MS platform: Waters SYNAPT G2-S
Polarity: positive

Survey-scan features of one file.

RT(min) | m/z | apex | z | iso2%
6.22 | 277.1043 | 1.6e3 | - | -
6.22 | 352.2054 | 1.5e3 | - | -
6.22 | 371.2569 | 1.4e3 | - | -
6.22 | 109.0766 | 1.4e3 | - | -
6.22 | 132.1021 | 1.2e3 | - | -
6.22 | 629.3154 | 1.1e3 | - | -
6.22 | 224.1408 | 9.1e2 | - | -
6.22 | 673.3409 | 7.9e2 | - | -
6.30 | 592.2619 | 7.1e3 | 1 | -
6.30 | 564.2678 | 6.9e3 | - | -
6.30 | 568.2629 | 6.6e3 | - | -
6.30 | 152.0571 | 5.2e3 | - | -
6.30 | 106.0502 | 5.0e3 | - | -
6.30 | 421.2702 | 4.3e3 | - | -
6.30 | 441.2394 | 4.1e3 | - | -
6.30 | 625.3605 | 2.6e3 | - | -
6.30 | 146.1178 | 1.5e3 | - | -
6.30 | 573.3005 | 1.4e3 | - | -
6.30 | 211.1451 | 1.2e3 | - | -
6.36 | 585.2810 | 9.1e3 | - | -
6.36 | 605.3013 | 7.8e3 | 1 | -
6.36 | 544.2648 | 6.5e3 | - | -
6.36 | 269.2260 | 5.7e3 | - | -
6.36 | 627.2908 | 5.1e3 | - | -
6.36 | 681.2388 | 5.1e3 | - | -
6.36 | 645.2968 | 5.0e3 | 1 | -
6.36 | 153.0409 | 4.6e3 | - | -
6.36 | 137.0775 | 4.0e3 | - | -
6.36 | 137.3026 | 3.8e3 | - | -
6.36 | 287.2361 | 3.2e3 | - | -
6.36 | 524.2965 | 3.1e3 | - | -
6.36 | 581.1314 | 3.1e3 | - | -
6.36 | 137.1937 | 2.8e3 | - | -
6.36 | 135.0670 | 2.3e3 | - | -
6.36 | 665.2661 | 2.2e3 | - | -
6.36 | 322.0548 | 1.8e3 | - | -
6.36 | 137.2770 | 1.6e3 | - | -
6.36 | 219.0367 | 1.5e3 | - | -
6.36 | 185.0804 | 9.3e2 | - | -
6.44 | 120.0197 | 8.8e3 | - | -
